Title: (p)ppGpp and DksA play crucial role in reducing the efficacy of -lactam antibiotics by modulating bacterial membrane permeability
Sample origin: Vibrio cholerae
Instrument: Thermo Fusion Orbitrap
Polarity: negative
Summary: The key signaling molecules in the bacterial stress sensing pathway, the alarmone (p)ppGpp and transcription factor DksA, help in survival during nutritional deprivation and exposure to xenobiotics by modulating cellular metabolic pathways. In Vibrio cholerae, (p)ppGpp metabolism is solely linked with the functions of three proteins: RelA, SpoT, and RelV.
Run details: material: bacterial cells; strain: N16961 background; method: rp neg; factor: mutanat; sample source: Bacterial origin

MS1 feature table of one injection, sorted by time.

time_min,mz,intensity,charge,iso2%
10.98,518.9897,7.1e3,-,-
10.98,324.9899,6.5e3,-,-
10.98,311.0140,6.0e3,-,-
10.98,428.9980,5.6e3,-,-
10.98,242.9863,5.1e3,-,-
10.98,613.0293,5.1e3,-,-
10.98,445.0116,5.0e3,-,-
10.98,527.0145,4.4e3,-,-
11.01,220.9843,6.5e3,-,-
11.01,389.0050,6.4e3,-,-
11.01,374.9894,5.6e3,-,-
11.01,495.0080,4.5e3,-,-
11.04,361.1671,2.2e4,-,-
11.04,321.2206,2.0e4,-,-
11.04,529.3056,1.9e4,-,-
11.04,354.9834,8.6e3,-,-
11.04,349.0128,5.7e3,-,-
11.07,988.6691,3.6e4,1,19
11.07,325.1093,2.4e4,-,-
11.07,326.7508,1.9e4,-,-
11.07,323.6292,1.9e4,-,-
11.07,112.4394,6.6e3,-,-
11.13,81.4214,9.3e3,-,-
11.13,410.2356,6.1e3,-,-
11.13,325.5265,6.1e3,-,-
11.13,148.9187,4.2e3,-,-
11.13,79.5153,4.1e3,-,-
11.16,325.1175,1.5e4,-,-
11.16,341.1793,1.1e4,-,-
11.16,700.4919,1.1e4,1,-
11.16,673.3578,5.8e3,-,-
11.16,141.0167,4.7e3,-,-
11.19,134.8945,3.3e4,-,-
11.19,461.1592,2.2e4,-,-
11.19,383.1427,9.2e3,-,-
11.19,153.8684,8.9e3,-,-
11.19,103.0035,7.5e3,-,-
11.19,455.1422,7.4e3,-,-
11.19,298.9959,5.7e3,-,-
11.19,155.8655,5.3e3,-,-
11.22,325.1136,3.1e4,-,-
11.22,758.4963,1.6e4,1,-
11.22,410.1621,1.1e4,-,-
11.22,666.0603,8.4e3,-,-
11.22,329.0037,6.6e3,-,-
11.22,466.9962,5.8e3,-,-
11.22,579.0077,5.2e3,-,-
11.22,351.0449,5.1e3,-,-
11.25,671.4661,3.4e4,1,-
11.25,305.0232,1.7e4,-,-
11.25,673.4827,1.3e4,-,-
11.25,749.5251,1.1e4,-,-
11.25,356.9991,7.0e3,-,-
11.25,301.0120,7.0e3,-,-
11.25,415.0011,6.6e3,-,-
11.25,194.9243,6.6e3,-,-
11.25,186.9988,6.3e3,-,-
11.25,365.0243,5.7e3,-,-
11.25,577.0310,4.9e3,-,-
11.28,782.4957,3.1e4,1,-
11.28,774.5378,2.2e4,-,-
11.28,435.2108,1.7e4,-,-
11.28,146.9658,1.7e4,-,-
11.28,761.4592,1.7e4,1,-
11.28,742.5401,1.5e4,1,-
11.28,338.9886,1.0e4,-,-
11.28,315.0074,8.8e3,-,-
11.28,855.4631,8.6e3,-,-
11.28,583.0388,8.3e3,-,-
11.28,813.4903,8.0e3,-,-
11.28,531.0262,7.7e3,-,-
11.28,822.4522,7.3e3,-,-
11.28,756.5545,6.8e3,-,-
11.28,749.4731,6.6e3,-,-
11.28,104.9537,6.6e3,-,-
11.28,316.9869,6.5e3,-,-
11.28,567.0074,6.4e3,-,-
11.28,819.4127,6.3e3,-,-
11.28,392.9975,6.2e3,-,-
11.28,306.9826,6.0e3,-,-
11.28,796.5114,6.0e3,-,-
11.28,255.0063,5.6e3,-,-
11.28,356.9793,5.5e3,-,-
11.28,143.0712,5.4e3,-,-
11.28,411.0075,5.2e3,-,-
11.28,557.0244,4.8e3,-,-
11.31,702.5085,1.5e4,1,-
11.31,191.0137,1.4e4,-,-
11.31,336.9936,1.1e4,-,-
11.31,702.4334,9.8e3,-,-
11.31,207.0051,8.6e3,-,-
11.31,633.0360,6.4e3,-,-
11.31,723.4992,6.0e3,-,-
11.31,479.0139,5.9e3,-,-
11.31,361.0098,5.8e3,-,-
11.31,88.0038,5.6e3,-,-
11.31,631.0201,4.8e3,-,-
11.31,185.0819,4.4e3,-,-
11.34,307.1951,1.6e4,-,-
11.34,255.0263,1.4e4,-,-
11.34,303.0074,1.1e4,-,-
11.34,433.0115,9.0e3,-,-
11.34,481.0124,8.2e3,-,-
11.34,447.0076,7.0e3,-,-
11.34,731.4872,6.8e3,-,-
11.34,159.0662,6.7e3,-,-
11.34,351.2002,6.6e3,-,-
11.34,485.0239,6.6e3,-,-
11.34,257.0055,6.2e3,-,-
11.34,482.9887,5.5e3,-,-
11.34,543.0268,5.2e3,-,-
11.34,133.0141,4.9e3,-,-
11.37,349.2418,2.5e4,-,-
11.37,250.9950,1.3e4,-,-
11.37,417.0168,9.6e3,-,-
11.37,272.9806,9.0e3,-,-
11.37,188.9980,8.6e3,-,-
11.37,674.4764,8.0e3,-,-
11.37,317.0029,7.8e3,-,-
11.37,502.9950,7.8e3,-,-
11.37,449.0232,7.7e3,-,-
11.37,468.9925,7.4e3,-,-
11.37,463.0220,7.0e3,-,-
11.37,597.0180,6.9e3,-,-
11.37,388.9855,6.5e3,-,-
11.37,583.0021,6.5e3,-,-
11.37,90.9954,6.3e3,-,-
11.37,429.0170,6.2e3,-,-
11.37,230.9888,5.9e3,-,-
11.37,384.9935,5.7e3,-,-
11.37,687.0077,5.7e3,-,-
11.37,495.0280,5.7e3,-,-
11.37,511.0016,5.7e3,-,-
11.37,561.0366,5.4e3,-,-
11.40,409.2363,2.5e4,-,-
11.40,245.0018,1.5e4,-,-
11.40,212.9956,1.4e4,-,-
11.40,271.0012,1.0e4,-,-
11.40,419.0324,9.6e3,-,-
11.40,269.2125,8.8e3,-,-
11.40,90.9936,8.6e3,-,-
11.40,389.0054,8.5e3,-,-
11.40,676.4567,8.2e3,-,-
11.40,416.9996,7.0e3,-,-
11.40,265.0107,6.9e3,-,-
11.40,533.0418,6.6e3,-,-
11.40,235.0000,6.5e3,-,-
11.40,401.0419,6.5e3,-,-
11.40,497.0238,6.0e3,-,-
11.40,732.5185,5.8e3,-,-
11.40,493.0115,5.8e3,-,-
11.40,267.0100,5.7e3,-,-
11.40,426.9825,5.6e3,-,-
11.40,565.0480,5.4e3,-,-
11.40,430.9957,5.4e3,-,-
11.40,396.9915,5.1e3,-,-
11.40,312.9916,4.8e3,-,-
11.40,353.0239,4.7e3,-,-
11.42,777.5962,1.4e4,1,-
11.42,127.0011,9.6e3,-,-
11.42,91.0142,9.5e3,-,-
11.42,212.9793,9.2e3,-,-
11.42,230.9862,7.5e3,-,-
11.42,145.0869,6.7e3,-,-
11.42,631.0031,6.3e3,-,-
11.42,347.0136,5.7e3,-,-
11.42,487.0012,4.7e3,-,-
11.42,443.0147,4.4e3,-,-
11.45,659.4664,9.8e3,-,-
11.45,288.9919,9.3e3,-,-
11.45,649.0108,6.8e3,-,-
11.45,516.9933,6.1e3,-,-
11.45,437.0037,6.1e3,-,-
11.45,481.0294,6.0e3,-,-
11.45,257.0020,5.9e3,-,-
11.45,561.0178,5.7e3,-,-
11.45,545.0047,5.6e3,-,-
11.45,421.0112,5.6e3,-,-
11.48,353.2157,3.5e4,1,-
11.48,414.2863,1.5e4,-,-
11.48,704.4875,9.5e3,-,-
11.48,183.0115,5.5e3,-,-
11.48,130.0508,5.3e3,-,-
11.48,431.0322,5.2e3,-,-
11.48,195.0050,5.1e3,-,-
11.48,374.9895,5.0e3,-,-
11.51,492.3098,1.9e4,-,-
11.51,688.7174,7.3e3,-,-
11.51,290.9875,6.8e3,-,-
11.51,317.0231,6.5e3,-,-
11.51,645.0186,5.8e3,-,-
11.51,236.9793,5.6e3,-,-
11.51,657.4508,5.1e3,-,-
11.54,339.1231,1.0e4,-,-
11.54,595.0218,7.1e3,-,-
11.54,550.9956,6.1e3,-,-
11.54,117.1079,4.8e3,-,-
11.57,386.9900,1.1e4,-,-
11.57,253.0106,7.9e3,-,-
11.57,349.0130,7.2e3,-,-
11.57,449.0058,6.8e3,-,-
11.57,285.0169,6.3e3,-,-
11.57,579.0080,5.3e3,-,-
11.60,136.8915,1.3e4,-,-
11.60,165.0192,1.1e4,-,-
11.60,333.0183,8.8e3,-,-
11.60,174.9987,8.5e3,-,-
11.60,669.0169,8.4e3,-,-
11.60,227.0113,8.2e3,-,-
11.60,436.9865,6.0e3,-,-
11.60,529.0113,5.8e3,-,-
11.60,127.0147,5.5e3,-,-
11.60,207.1027,5.1e3,-,-
11.60,563.0325,4.4e3,-,-
11.63,788.4179,2.1e4,1,-
11.63,170.9874,1.2e4,-,-
11.63,162.9987,1.2e4,-,-
11.63,319.0026,1.0e4,-,-
11.63,318.9825,9.3e3,-,-
11.63,382.9948,9.3e3,-,-
11.63,208.9843,8.1e3,-,-
11.63,262.9762,7.3e3,-,-
11.63,380.9992,7.1e3,-,-
11.63,431.0153,6.2e3,-,-
11.63,463.0020,6.1e3,-,-
11.63,497.0047,5.7e3,-,-
11.66,367.2313,2.7e4,1,-
11.66,303.2001,2.5e4,-,-
11.66,387.0262,1.4e4,-,-
11.66,385.0104,1.1e4,-,-
11.66,200.9981,1.1e4,-,-
11.66,401.0056,1.0e4,-,-
11.66,304.9868,8.8e3,-,-
11.66,420.9920,8.8e3,-,-
11.66,267.0063,8.1e3,-,-
11.66,367.0035,7.3e3,-,-
11.66,90.0276,6.7e3,-,-
11.66,361.0101,5.4e3,-,-
11.66,285.0006,5.3e3,-,-
11.69,294.9824,1.7e4,-,-
11.69,223.0200,1.6e4,-,-
11.69,254.9899,1.4e4,-,-
11.69,91.0138,1.0e4,-,-
11.69,289.0082,9.2e3,-,-
11.69,348.9929,7.1e3,-,-
11.69,540.9919,7.0e3,-,-
11.69,547.0212,7.0e3,-,-
11.69,445.0116,6.7e3,-,-
11.69,685.4819,6.6e3,-,-
11.72,802.4731,2.3e4,1,-
11.72,293.1759,1.3e4,-,-
11.72,222.9836,1.2e4,-,-
11.72,118.9267,1.2e4,-,-
11.72,268.9858,1.1e4,-,-
11.72,233.0044,9.8e3,-,-
11.72,418.9961,9.7e3,-,-
11.72,469.1581,9.5e3,-,-
11.72,762.4624,9.1e3,-,-
11.72,789.4811,7.4e3,-,-
11.72,242.9863,6.7e3,-,-
11.72,112.9713,5.9e3,-,-
11.72,579.0275,5.8e3,-,-
11.72,742.5393,5.2e3,-,-
11.72,297.0168,4.8e3,-,-
11.75,746.4522,2.9e4,1,27
11.75,773.4713,2.2e4,-,-
11.75,192.9894,1.7e4,-,-
11.75,173.9261,1.5e4,-,-
11.75,351.0091,1.3e4,-,-
11.75,236.9993,9.8e3,-,-
11.75,142.9924,9.0e3,-,-
11.75,814.4937,8.6e3,-,-
11.75,274.9962,8.0e3,-,-
11.75,344.9792,7.9e3,-,-
11.75,232.9319,7.6e3,-,-
11.75,772.4536,7.5e3,-,-
11.75,236.9957,6.3e3,-,-
11.75,183.0074,6.2e3,-,-
11.75,148.9187,6.0e3,-,-
11.75,240.9742,5.7e3,-,-
11.78,130.9835,2.8e4,-,-
11.78,180.9893,2.2e4,-,-
11.78,632.4301,1.9e4,1,-
11.78,168.9893,1.8e4,-,-
11.78,98.9390,1.8e4,-,-
11.78,368.9996,1.3e4,-,-
11.78,118.9924,1.1e4,-,-
11.78,224.9957,1.1e4,-,-
11.78,391.2259,9.9e3,-,-
11.78,150.9987,9.3e3,-,-
11.78,306.9986,8.4e3,-,-
11.78,731.4874,8.1e3,-,-
11.78,205.0094,6.1e3,-,-
11.81,761.4591,2.2e4,-,-
11.81,128.9496,2.2e4,-,-
11.81,82.9540,2.1e4,-,-
11.81,114.9339,1.8e4,-,-
11.81,218.9888,1.3e4,-,-
11.81,190.9937,1.1e4,-,-
11.81,204.9930,1.0e4,-,-
11.81,717.5282,9.0e3,-,-
11.81,152.9968,8.0e3,-,-
11.81,387.1147,8.0e3,-,-
11.81,146.9873,7.8e3,-,-
11.81,128.9967,7.2e3,-,-
11.81,804.4657,6.9e3,-,-
11.81,186.9824,6.9e3,-,-
11.81,229.1083,6.1e3,-,-
11.84,886.4382,3.3e4,1,-
11.84,379.1563,2.9e4,-,-
11.84,849.4451,2.7e4,1,-
11.84,844.4666,2.2e4,-,-
11.84,813.4907,1.8e4,-,-
11.84,785.4590,1.7e4,1,-
11.84,826.4731,1.6e4,-,-
11.84,855.4622,1.3e4,-,-
11.84,286.9964,1.2e4,-,-
11.84,917.4330,1.1e4,-,-
11.84,954.4260,1.1e4,-,-
11.84,850.4829,1.0e4,-,-
11.84,774.4745,9.6e3,-,-
11.84,808.4220,9.5e3,-,-
11.84,823.4291,9.5e3,-,-
11.84,773.4386,8.9e3,-,-
11.84,835.4412,8.8e3,-,-
11.84,814.4380,8.6e3,-,-
11.84,145.9235,7.1e3,-,-
11.84,870.5273,6.8e3,-,-
11.84,844.5131,6.5e3,-,-
11.87,113.9261,3.3e4,-,-
11.87,117.9189,2.0e4,-,-
11.87,129.9362,1.8e4,-,-
11.87,133.9234,1.6e4,-,-
11.87,441.1267,1.0e4,-,-
11.87,912.4542,8.9e3,-,-
11.87,322.8870,7.7e3,-,-
11.87,84.9510,7.3e3,-,-
11.87,841.4579,7.1e3,-,-
11.87,903.4278,5.7e3,-,-
11.90,178.9489,3.7e4,-,-
11.90,176.8259,3.5e4,-,-
11.90,218.9824,2.5e4,-,-
11.90,434.8721,2.4e4,-,-
11.90,502.8597,2.3e4,-,-
11.90,148.9496,1.6e4,-,-
11.90,170.8707,1.2e4,-,-
11.90,102.9318,1.0e4,-,-
11.90,296.8824,1.0e4,-,-
11.90,91.0134,1.0e4,-,-
11.90,486.8821,9.0e3,-,-
11.90,260.9022,8.8e3,-,-
11.90,418.8945,8.4e3,-,-
11.90,455.1426,8.1e3,-,-
11.90,207.8368,7.2e3,-,-
11.90,235.8582,6.2e3,-,-
11.93,873.4909,3.4e4,1,-
11.93,294.8854,2.8e4,-,-
11.93,871.4752,1.9e4,1,-
11.93,140.8676,1.7e4,-,-
11.93,899.5065,1.6e4,-,-
11.93,164.8361,1.5e4,-,-
11.93,777.5041,1.5e4,-,-
11.93,365.1406,1.2e4,-,-
11.93,286.9699,1.2e4,-,-
11.93,901.5209,1.1e4,-,-
11.93,320.8866,1.0e4,-,-
11.93,839.4845,9.3e3,-,-
11.93,469.2844,9.2e3,-,-
11.93,519.8496,8.5e3,-,-
11.93,217.8657,8.1e3,-,-
11.93,845.4680,7.6e3,-,-
11.93,396.1463,7.4e3,-,-
11.93,154.8984,7.3e3,-,-
11.93,130.9288,6.5e3,-,-
11.96,389.8918,3.3e4,-,-
11.96,182.8588,2.4e4,-,-
11.96,356.9241,2.1e4,-,-
11.96,305.9268,1.9e4,-,-
11.96,424.9116,1.8e4,-,-
11.96,362.8728,1.7e4,-,-
11.96,638.8344,1.6e4,-,-
11.96,184.8578,1.6e4,-,-
11.96,797.4383,1.5e4,1,-
11.96,813.4693,1.5e4,-,-
11.96,167.9316,1.4e4,-,-
11.96,330.8776,1.2e4,-,-
11.96,144.9039,1.2e4,-,-
11.96,233.8612,1.1e4,-,-
11.96,308.9071,1.0e4,-,-
11.96,311.8755,8.7e3,-,-
11.96,136.9322,8.2e3,-,-
11.96,379.8630,7.4e3,-,-
11.96,172.8678,7.2e3,-,-
11.96,811.4542,6.8e3,-,-
11.96,201.8893,6.2e3,-,-
11.96,560.8181,6.1e3,-,-
11.96,195.9534,5.4e3,-,-
11.96,386.8395,5.1e3,-,-
11.99,570.8471,2.7e4,-,-
11.99,457.8793,2.3e4,-,-
